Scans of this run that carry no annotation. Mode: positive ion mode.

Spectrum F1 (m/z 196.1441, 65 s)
mz:
70.9055 84.8929 113.9559 123.9224 124.9286 127.9905 137.9769 138.8885 154.9847 165.9256 169.9411 179.9796 180.8342
rel. int.:
0.096 0.032 0.445 0.110 0.277 0.054 0.026 0.036 0.081 0.208 0.030 0.142 1.000

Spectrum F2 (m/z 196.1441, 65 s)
mz:
72.0846 79.9554 97.0760 110.0591 110.0709 114.1019 121.9652 124.0865 125.0945 128.0701 131.0681 131.9606 138.1033 139.9764 143.9854 149.9721 158.9521 166.0974
rel. int.:
0.022 0.120 0.036 0.030 0.036 0.048 0.036 0.218 1.000 0.054 0.020 0.069 0.031 0.347 0.025 0.547 0.023 0.034

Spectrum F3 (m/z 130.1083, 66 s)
mz:
57.9460 68.8974 70.9796 74.0643 86.0751 87.8870 111.9465 112.9914
rel. int.:
0.022 0.035 0.385 0.048 0.024 0.574 0.579 1.000

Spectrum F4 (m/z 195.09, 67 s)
mz:
84.9129 85.8822 88.9203 97.0147 108.9693 109.9023 121.0077 123.9745 125.0242 126.9284 131.9500 132.9527 134.8614 136.0027 136.8986 137.8504 149.9622 150.9862 152.0255 156.9929 159.0204 163.9371 165.1215 165.9158 166.9044 175.1496 176.9678 177.9353
rel. int.:
0.054 0.292 0.131 0.043 0.053 0.081 0.052 0.145 0.076 0.458 0.179 0.810 0.105 0.080 0.043 0.462 0.117 0.204 0.136 0.050 0.049 0.060 0.042 0.068 0.196 0.090 0.729 1.000

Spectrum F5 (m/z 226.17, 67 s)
mz:
84.8789 137.9460 138.9599 140.9951 141.9005 156.0417 166.9421 169.9205 179.8065 180.9242 182.9546 184.0033 193.9811 196.0583 197.7955 208.0471 208.9906
rel. int.:
0.103 0.063 0.022 0.102 0.086 0.033 0.048 0.187 1.000 0.027 0.107 0.145 0.093 0.024 0.022 0.245 0.080

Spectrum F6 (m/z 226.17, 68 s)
mz:
66.8802 111.0915 121.9651 124.0877 138.1021 139.9765 141.1020 142.0722 142.0859 149.9720 152.1184 170.1038 184.1185 202.9215 208.1437 209.0892
rel. int.:
0.021 0.021 0.032 0.021 0.056 0.587 0.034 0.063 0.081 1.000 0.035 0.089 0.036 0.023 0.052 0.023

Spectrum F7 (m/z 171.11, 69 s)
mz:
71.8797 82.9724 83.9235 85.9673 88.8845 97.9040 99.9445 108.9262 111.8408 113.0218 114.9400 123.0282 124.9335 125.9807 126.9296 128.0626 135.0356 138.9407 139.9134 140.9134 142.9081 152.8517 153.9619
rel. int.:
0.236 0.021 0.031 0.191 1.000 0.031 0.055 0.045 0.151 0.036 0.181 0.027 0.026 0.099 0.040 0.039 0.021 0.129 0.119 0.023 0.086 0.567 0.538

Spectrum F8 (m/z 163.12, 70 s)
mz:
60.0202 79.9178 83.9903 86.9470 93.9068 100.0163 101.0391 101.9342 104.0311 104.9780 105.9096 119.1595 119.9843 120.9821 129.9273 130.8484 131.9314 135.0199 135.9857 145.0940 146.1109
rel. int.:
0.022 0.024 0.142 0.036 0.021 0.028 0.092 0.119 0.050 0.035 0.521 0.032 0.060 0.030 0.200 0.041 1.000 0.041 0.044 0.032 0.051

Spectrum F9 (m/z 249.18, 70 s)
mz:
108.9517 115.9675 136.8988 159.8430 163.9215 164.9964 165.9910 175.0006 177.0626 178.0371 178.9416 184.8538 187.1053 188.9628 190.0383 191.0776 193.0465 203.0227 203.9062 205.0124 207.1608 213.1298 217.1068 218.0106 219.0974 221.0824 230.9965 231.9640
rel. int.:
0.021 0.030 0.022 0.070 0.057 0.059 0.028 0.022 0.036 0.021 0.028 0.107 0.035 0.037 0.072 0.054 0.038 0.064 0.043 0.138 0.037 0.050 0.123 0.054 0.039 0.055 1.000 0.161

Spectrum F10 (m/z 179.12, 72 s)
mz:
102.8985 119.0190 119.8929 121.9285 129.8649 131.9347 133.0067 133.9384 134.9194 135.9698 137.0428 147.8974 150.0144 151.0545 160.8841 161.9773
rel. int.:
0.047 0.028 0.066 0.314 0.084 1.000 0.027 0.043 0.051 0.060 0.041 0.362 0.032 0.046 0.191 0.251

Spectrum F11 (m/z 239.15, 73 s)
mz:
71.9402 123.8684 125.9710 131.9513 132.9233 137.0456 139.9497 144.0591 152.9852 154.0255 165.9910 166.9598 168.9890 174.9521 175.9783 176.9906 178.9726 179.9975 181.9671 191.0463 192.9417 194.0221 195.0135 207.0018 208.9844 211.1701 220.9914 221.9672
rel. int.:
0.086 0.106 0.301 0.203 0.312 0.087 0.481 0.142 0.207 0.113 0.066 0.502 0.108 0.108 0.081 0.296 0.109 0.105 0.730 0.133 0.109 0.104 0.376 0.126 0.097 0.086 1.000 0.354

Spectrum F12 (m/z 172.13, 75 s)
mz:
57.9219 69.9005 71.9091 95.9424 97.8886 111.9428 112.9087 113.9116 115.9203 123.0162 127.9427 153.9737 154.9552
rel. int.:
0.047 0.027 0.131 0.034 0.054 0.098 0.022 1.000 0.072 0.020 0.080 0.257 0.084

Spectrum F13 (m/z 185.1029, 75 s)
mz:
57.9238 71.9885 85.8711 98.8907 104.9567 110.9298 111.9160 113.0256 113.9465 120.8469 121.8987 122.9227 125.0525 125.9941 126.9135 128.0973 138.8850 139.9192 141.0244 141.8814 144.0655 148.8368 152.9353 154.0216 155.9801 156.9387 166.9685 167.9226
rel. int.:
0.830 0.047 0.043 0.271 0.310 0.073 0.263 0.039 0.033 0.396 0.033 0.206 0.093 0.078 0.079 0.032 0.182 0.262 0.053 0.060 0.032 0.103 0.108 0.032 0.044 0.126 1.000 0.521

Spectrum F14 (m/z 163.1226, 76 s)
mz:
82.9277 93.9114 94.9527 100.8716 103.0757 105.9763 106.9422 107.9994 108.9582 117.9016 118.9123 119.9987 121.9182 122.9726 123.9452 135.0797 136.8575 146.9326 147.9128 149.9407
rel. int.:
0.031 0.076 0.049 0.029 0.029 0.446 0.040 0.028 0.040 0.021 0.038 0.047 0.270 0.304 0.135 0.225 0.153 1.000 0.711 0.062

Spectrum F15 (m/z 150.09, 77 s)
mz:
57.9264 68.9516 81.0362 83.9949 86.0344 88.0022 90.9661 95.9231 105.9434 106.9229 107.9056 109.0081 120.0394 121.0421 121.9300 122.9353 126.0499 132.0859 132.9408 135.0016 140.0363 141.1135
rel. int.:
0.092 0.034 0.046 0.199 0.081 0.321 0.175 0.089 0.059 0.190 0.555 0.081 0.035 0.198 0.673 0.290 0.049 0.485 1.000 0.271 0.151 0.033

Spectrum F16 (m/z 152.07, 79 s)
mz:
70.0964 71.9608 80.9050 81.9358 96.1335 106.0127 107.0079 108.9152 109.9743 111.0575 120.0087 121.8552 122.9701 123.9658 124.9018 128.9665 133.9356 134.9867 143.0278
rel. int.:
0.045 0.053 0.162 0.036 0.079 0.061 0.313 0.077 0.235 0.076 0.069 0.043 0.064 0.246 0.026 0.027 0.984 1.000 0.027

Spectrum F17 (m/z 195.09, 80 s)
mz:
88.8802 108.9054 122.8691 123.8881 132.8822 133.9406 135.0344 135.9185 136.9133 137.9421 141.8938 147.9509 148.9403 149.9995 150.9470 151.9051 152.9555 153.9502 164.0138 166.0908 166.9548 176.9297 177.8818
rel. int.:
0.068 0.062 0.036 0.021 0.063 0.025 0.041 0.549 0.104 0.268 0.140 0.025 0.054 0.059 0.073 0.165 0.034 1.000 0.023 0.053 0.056 0.534 0.214

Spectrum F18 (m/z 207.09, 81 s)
mz:
71.9853 88.9615 100.9034 101.9836 108.9214 121.9569 128.9057 131.0267 132.9554 136.0136 136.9490 142.8895 144.9209 147.0257 147.8996 148.9186 150.9583 160.0282 161.0339 162.0213 162.9672 163.9798 165.0528 174.9761 176.0424 179.0515 188.9420 189.9077
rel. int.:
0.047 0.078 0.074 0.040 0.036 0.099 0.053 0.041 0.088 0.049 0.037 0.044 0.117 0.038 0.092 0.035 0.163 0.039 0.080 0.083 0.095 0.051 0.084 0.065 0.053 0.080 1.000 0.235

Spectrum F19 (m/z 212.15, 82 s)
mz:
113.8975 123.9269 124.9728 125.9220 138.0777 139.0275 141.8992 150.0810 151.9039 153.0573 153.9956 165.9985 167.0365 169.0036 169.9073 175.9527 179.8927 181.0733 182.9612 184.0614 194.0310 194.9846
rel. int.:
0.042 0.047 0.166 0.239 0.030 0.026 0.063 0.027 0.041 0.024 0.051 0.053 0.024 0.091 0.265 0.048 0.040 0.021 0.049 0.073 1.000 0.292

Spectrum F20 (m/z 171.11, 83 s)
mz:
57.8966 85.9833 88.8921 94.9212 95.9380 112.0196 112.9411 113.9255 124.8873 125.9472 138.9054 143.0279 152.9628 153.9277
rel. int.:
0.288 0.042 0.526 0.030 0.114 0.030 0.077 0.074 0.024 0.032 0.132 0.046 1.000 0.346

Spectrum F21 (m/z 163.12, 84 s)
mz:
79.9989 84.0723 86.0019 86.9955 93.8950 105.9867 117.0417 117.9487 118.9392 119.8886 120.9914 129.8860 131.0379 131.9331 134.1155 134.9499 144.8978 146.0341
rel. int.:
0.043 0.138 0.024 0.050 0.057 0.420 0.038 0.022 0.056 0.150 0.052 0.150 0.146 1.000 0.033 0.151 0.390 0.177

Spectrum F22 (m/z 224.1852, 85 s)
mz:
93.0155 95.9344 120.9038 123.9256 135.9679 139.9644 141.9625 148.8890 150.0208 151.9138 155.9756 163.9251 165.9748 166.9314 167.8804 170.0039 179.8553 180.9344 183.0078 183.9950 189.9232 190.9248 193.9104 195.0137 196.1360 198.0228 207.9844 208.9860
rel. int.:
0.036 0.079 0.087 0.110 0.042 0.047 0.101 0.148 0.033 0.183 0.238 0.121 0.078 0.034 0.051 0.731 0.306 0.073 0.038 0.516 0.073 0.044 0.144 0.171 0.038 0.050 1.000 0.318

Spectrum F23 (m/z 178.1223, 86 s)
mz:
79.9542 119.9599 129.9754 131.9085 132.9023 133.8303 135.9489 147.9748 150.9048 160.9443 162.0676
rel. int.:
0.020 0.055 0.089 1.000 0.033 0.023 0.040 0.029 0.031 0.318 0.154

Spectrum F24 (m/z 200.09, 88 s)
mz:
95.9316 100.8748 107.9710 122.0690 123.8562 125.9503 127.0285 128.0253 135.9472 136.9829 139.0869 139.9167 142.0258 151.9300 153.9308 154.9256 155.8950 164.0199 164.9132 167.8753 169.0181 170.0219 170.9791 171.9297 181.9859 182.8480 184.9715 185.8753
rel. int.:
0.032 0.045 0.231 0.028 0.027 0.132 0.046 0.077 0.029 0.267 0.041 0.143 0.079 0.024 0.096 0.042 0.053 0.044 0.024 0.488 0.025 0.025 0.037 0.177 1.000 0.779 0.033 0.023

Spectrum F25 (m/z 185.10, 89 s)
mz:
57.9131 98.8775 120.8489 125.0182 125.9861 139.0244 139.8906 140.9859 143.0298 148.8720 152.8489 157.0363 167.0340 167.9791
rel. int.:
0.062 1.000 0.185 0.051 0.117 0.037 0.081 0.021 0.023 0.027 0.123 0.033 0.318 0.140

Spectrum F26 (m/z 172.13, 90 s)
mz:
58.0058 71.9342 83.1169 85.9908 86.9546 87.9391 88.9813 89.9956 95.0150 95.9531 96.9508 97.9112 99.9648 108.8806 111.9499 112.9960 113.8983 114.9411 121.8993 125.9649 127.8606 128.8410 129.9423 135.9016 139.9174 153.9467 154.8906 156.9214
rel. int.:
0.047 0.060 0.028 0.027 0.043 0.030 0.082 0.066 0.029 0.029 0.042 0.357 0.061 0.417 0.162 0.139 0.311 0.070 0.033 0.070 0.222 0.027 0.075 0.039 0.151 1.000 0.438 0.037

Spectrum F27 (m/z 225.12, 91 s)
mz:
96.0396 120.9549 124.0703 135.9833 138.9732 139.9303 150.9718 152.0320 153.9498 157.1405 161.0435 162.9345 164.0693 164.8939 165.8853 178.9681 179.8976 181.0936 181.9088 183.0310 189.0529 193.0488 195.1167 195.9899 196.8871 206.9604 207.9164 209.9571
rel. int.:
0.046 0.074 0.031 0.034 0.129 0.028 0.035 0.030 0.056 0.042 0.032 0.036 0.051 0.148 0.713 0.126 0.060 0.062 0.040 0.037 0.083 0.098 0.037 0.283 0.052 1.000 0.329 0.063

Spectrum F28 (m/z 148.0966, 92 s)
mz:
70.0382 73.9028 75.9650 79.0000 81.1176 87.8884 90.9167 93.1001 95.8706 103.1230 104.9545 106.9008 108.0083 117.9915 119.9476 123.0468 132.0150 132.8500 139.9756 141.0833
rel. int.:
0.096 0.184 0.063 0.039 0.069 0.214 0.042 0.124 0.094 0.061 0.073 0.367 0.216 0.111 0.089 0.189 1.000 0.536 0.533 0.032

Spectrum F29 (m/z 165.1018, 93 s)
mz:
55.9528 97.0120 101.0807 102.9292 105.0642 105.9463 106.9323 108.9514 119.9375 121.0032 121.9560 123.0073 132.8914 135.8552 137.0648 146.9632 147.8934 150.0551
rel. int.:
0.031 0.062 0.022 0.064 0.028 0.035 0.023 0.036 0.021 0.062 0.137 1.000 0.155 0.076 0.356 0.548 0.279 0.165

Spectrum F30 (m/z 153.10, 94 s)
mz:
71.0322 81.0573 81.9181 97.0743 108.9496 110.0936 110.9246 112.0879 123.0215 124.9863 134.9120 135.9973 137.9550
rel. int.:
0.050 0.054 0.072 0.031 0.069 0.064 0.096 0.029 0.096 0.068 1.000 0.547 0.036

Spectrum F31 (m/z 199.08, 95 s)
mz:
71.9872 118.9216 125.9460 138.9971 140.0117 141.9401 150.9493 152.8307 153.9085 154.9223 162.8628 163.8709 166.8895 170.9555 180.9922 181.8408
rel. int.:
0.023 0.031 0.045 0.037 0.020 0.053 0.043 0.020 0.040 0.031 0.028 0.023 0.090 1.000 0.463 0.123

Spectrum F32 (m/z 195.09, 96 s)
mz:
88.9543 121.0187 133.0367 134.0177 135.0412 136.0500 136.9230 137.9119 147.9658 148.9734 149.9219 151.0440 152.0950 152.9722 154.0557 163.0066 167.0534 176.9783 177.8917
rel. int.:
0.054 0.026 0.091 0.024 0.045 0.115 0.046 0.381 0.024 0.152 0.054 0.154 0.051 0.125 0.109 0.031 0.082 1.000 0.232

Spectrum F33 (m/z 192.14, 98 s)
mz:
97.9303 115.9388 131.9664 132.9266 156.0038 174.0189 174.8905
rel. int.:
0.039 0.073 0.030 0.333 0.142 1.000 0.025

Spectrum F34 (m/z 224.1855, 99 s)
mz:
124.0368 139.9915 141.8184 148.0543 151.9352 154.8157 162.0661 162.9990 163.9155 164.9275 165.9323 166.8624 167.9393 169.9291 179.0197 179.8335 180.9377 182.1656 183.9708 190.0169 190.9241 194.0364 195.0700 198.0859 207.9935 209.0156
rel. int.:
0.031 0.022 0.064 0.023 0.027 0.048 0.026 0.021 0.021 0.024 0.070 0.032 0.032 0.417 0.034 0.452 0.217 0.030 0.333 0.040 0.106 0.055 0.021 0.025 1.000 0.176

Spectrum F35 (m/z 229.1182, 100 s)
mz:
127.8899 138.9653 146.9107 149.9291 151.0002 154.0498 164.9837 167.0299 168.9724 169.9803 180.9645 182.8277 184.0281 184.8739 185.9844 186.9382 192.9675 193.8947 196.9894 201.0591 210.9657 212.0995
rel. int.:
0.030 0.039 0.048 0.029 0.160 0.030 0.027 0.021 0.056 0.049 0.028 0.075 0.060 0.032 0.023 0.086 0.123 0.026 0.041 0.089 1.000 0.228

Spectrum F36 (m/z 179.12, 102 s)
mz:
102.9465 114.8712 120.0056 120.9236 122.8968 130.0956 132.0373 133.0196 133.9781 135.0655 136.0602 136.9421 147.0022 147.9236 150.1322 151.0373 160.8985 161.9160 164.0595
rel. int.:
0.021 0.043 0.123 0.037 0.023 0.023 0.091 0.077 0.035 0.032 0.044 0.089 0.032 0.023 0.021 0.103 1.000 0.249 0.023

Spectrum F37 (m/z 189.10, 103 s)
mz:
83.8971 84.9220 85.9316 89.0018 89.9712 93.8951 105.9185 115.8756 125.0035 127.0226 128.8468 130.0119 131.0301 131.8576 138.9749 143.9265 145.9635 146.9045 153.1624 154.0229 157.0805 157.9001 158.8834 160.0310 160.8733 168.9067 170.9640 171.8749
rel. int.:
0.028 0.023 0.038 0.030 0.035 0.037 0.314 0.030 0.082 0.032 0.088 0.140 0.036 0.136 0.023 0.432 0.113 0.064 0.048 0.026 0.062 0.062 0.100 0.045 0.190 0.032 1.000 0.367

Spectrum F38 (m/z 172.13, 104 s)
mz:
58.0430 71.8939 81.0734 84.0480 86.0472 88.9519 90.0154 95.9972 96.9943 97.9533 107.9360 110.0325 111.9659 112.9571 113.8688 125.9230 127.9997 130.0432 135.9912 137.0266 139.9830 144.0817 153.9758 154.9474 156.9476
rel. int.:
0.043 0.053 0.061 0.040 0.037 0.131 0.086 0.052 0.234 0.116 0.064 0.024 0.143 0.067 0.146 0.339 0.148 0.049 0.104 0.024 0.107 0.048 1.000 0.215 0.028

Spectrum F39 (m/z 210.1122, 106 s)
mz:
125.0786 125.8365 126.9758 136.1051 140.0457 141.9695 149.9556 152.0703 153.0443 153.9445 165.9778 167.0160 167.9451 168.9098 169.9148 176.0288 179.8835 184.1344 193.9964 194.8918
rel. int.:
0.022 0.067 0.034 0.037 0.030 0.026 0.033 0.070 0.065 0.021 0.170 0.041 0.044 0.052 0.253 0.099 0.057 0.064 1.000 0.249

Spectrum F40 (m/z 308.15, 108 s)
mz:
109.9119 137.8616 153.9163 154.8695 162.9093 172.0122 180.9415 195.0339 196.9863 197.9942 215.0060 245.9967 248.0155 252.0358 265.0273 270.0883 272.0313 290.0393 290.9532
rel. int.:
0.026 0.065 0.201 0.023 0.045 0.026 0.381 0.024 0.183 0.027 0.040 1.000 0.056 0.065 0.043 0.183 0.029 0.910 0.107

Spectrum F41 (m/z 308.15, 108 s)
mz:
71.9813 79.9316 87.9771 127.0668 154.0861 181.0913 197.1283 204.8143 242.2774 246.1703 248.1035 253.9465 270.1822 290.1440
rel. int.:
0.064 0.055 0.063 0.058 0.220 0.515 0.294 0.048 0.066 1.000 0.121 0.061 0.110 0.261

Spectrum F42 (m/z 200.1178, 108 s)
mz:
79.9159 112.0774 120.8774 125.8910 127.9873 129.8544 132.1019 135.9798 136.9602 140.0438 140.9240 141.9948 153.9995 154.9848 155.9275 156.9452 157.9019 158.9498 164.0176 164.9025 167.9028 168.9911 170.9861 171.8964 173.1363 181.9524 182.8369 185.9569
rel. int.:
0.263 0.033 0.878 0.183 0.034 0.285 0.057 0.036 0.039 0.125 0.065 0.047 0.144 0.150 0.149 0.060 0.094 0.138 0.077 0.051 0.357 0.035 0.095 0.326 0.058 1.000 0.444 0.035

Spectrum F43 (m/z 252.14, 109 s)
mz:
87.9674 125.0009 152.0369 161.8772 162.9593 166.0039 175.9688 177.8935 179.9838 182.0005 187.8239 190.9255 192.0125 192.9430 193.9721 194.8015 205.9633 207.0190 208.0164 208.9583 210.0822 216.0478 216.8776 220.0430 223.0896 224.0207 234.0120 234.9025
rel. int.:
0.037 0.044 0.040 0.042 0.118 0.112 0.053 0.052 0.092 0.073 0.050 0.053 0.101 0.412 0.056 0.034 0.154 0.101 0.108 0.164 0.035 0.086 0.060 0.144 0.035 0.487 1.000 0.320

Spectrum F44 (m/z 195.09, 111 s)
mz:
87.0204 88.9665 91.9833 95.9937 102.0745 108.9889 124.0586 125.0264 126.9374 132.9680 133.9495 134.9698 135.8684 137.0051 137.9094 138.9408 148.8619 150.0682 150.9268 151.8974 153.0219 153.9870 158.9292 163.0471 166.0602 166.9924 176.8778 177.8844
rel. int.:
0.027 0.135 0.056 0.037 0.042 0.042 0.052 0.025 0.027 0.156 0.025 0.096 0.080 0.033 0.828 0.070 0.221 0.099 0.085 0.099 0.097 0.058 0.026 0.061 0.034 0.131 1.000 0.324

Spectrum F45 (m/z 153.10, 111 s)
mz:
80.9206 81.9503 94.8592 95.8899 107.0833 107.9375 109.0204 110.8705 112.0708 121.0217 123.9072 124.8721 135.0251 135.9627 138.0993
rel. int.:
0.069 0.033 0.049 0.029 0.021 0.030 0.086 0.141 0.075 0.158 0.042 0.818 1.000 0.346 0.068

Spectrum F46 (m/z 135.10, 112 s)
mz:
89.9212 99.0487 102.9182 106.9750 116.8941 117.9481
rel. int.:
0.159 0.084 0.213 0.161 1.000 0.578

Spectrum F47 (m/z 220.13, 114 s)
mz:
72.0227 85.9076 100.0897 123.9663 132.8793 134.9902 135.9381 146.9443 148.0283 148.9491 155.9221 158.9784 159.9864 161.0424 161.9212 162.9682 173.9904 174.8867 175.9454 176.9631 177.9581 185.1160 187.9939 189.0762 190.0556 192.0492 201.9896 202.9650
rel. int.:
0.143 0.041 0.040 0.043 0.253 0.229 0.037 0.039 0.122 0.074 0.036 0.043 0.079 0.121 0.140 0.060 0.193 0.099 0.402 0.115 0.060 0.050 0.079 0.038 0.041 0.133 1.000 0.213

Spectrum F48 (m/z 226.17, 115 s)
mz:
95.9765 97.9534 124.1094 139.0888 140.1105 141.9213 144.0346 152.0208 153.9839 155.9445 162.0016 163.9566 164.9051 165.8336 169.9617 177.0610 178.0625 179.8524 180.9337 183.0467 183.9687 190.0188 194.0747 194.9454 196.0263 197.9154 207.9707 208.9788
rel. int.:
0.048 0.032 0.058 0.055 0.027 0.109 0.055 0.047 0.029 0.223 0.045 0.089 0.192 0.113 0.559 0.030 0.036 0.425 0.087 0.032 0.542 0.120 0.054 0.039 0.041 0.104 1.000 0.181

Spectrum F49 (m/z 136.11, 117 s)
mz:
90.9677 93.8993 118.9607
rel. int.:
1.000 0.214 0.644

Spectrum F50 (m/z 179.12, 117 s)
mz:
79.0585 91.0602 94.0224 103.0335 107.0052 110.9493 114.9783 120.0489 121.0310 121.9939 122.9300 131.9751 132.9432 133.8839 134.9536 136.0888 136.8733 146.9429 148.0402 150.9049 160.9134 162.0123 163.9595
rel. int.:
0.021 0.043 0.033 0.022 0.021 0.022 0.072 0.084 0.103 0.032 0.121 0.081 0.111 0.193 0.032 0.020 0.209 0.226 0.052 0.174 1.000 0.377 0.032

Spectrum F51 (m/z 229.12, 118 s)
mz:
100.0245 113.9869 134.9162 136.9999 140.0351 150.9283 154.9561 164.9975 167.0463 168.0707 168.9621 169.9575 170.9015 175.0256 180.9880 182.9058 183.8884 185.0956 186.0433 187.1090 192.9285 196.9513 198.0217 201.0252 211.0076 212.0671
rel. int.:
0.030 0.020 0.020 0.030 0.022 0.187 0.031 0.070 0.063 0.025 0.067 0.120 0.024 0.036 0.068 0.088 0.090 0.034 0.026 0.026 0.304 0.035 0.029 0.115 1.000 0.176

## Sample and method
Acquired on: LTQ Orbitrap XL
Study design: Non-target screening of polar organic contaminants in Swiss wastewater effluent using high resolution MS/MS.
Preparation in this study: LC-HRMS/MS on LTQ Orbitrap XL, positive electrospray ionization mode.
Material: wastewater effluent
Method: positive mode, LTQ Orbitrap XL
Study: Characterising Swiss Wastewater with HR-MS/MS 2014
Keywords: Wastewater effluent
MassIVE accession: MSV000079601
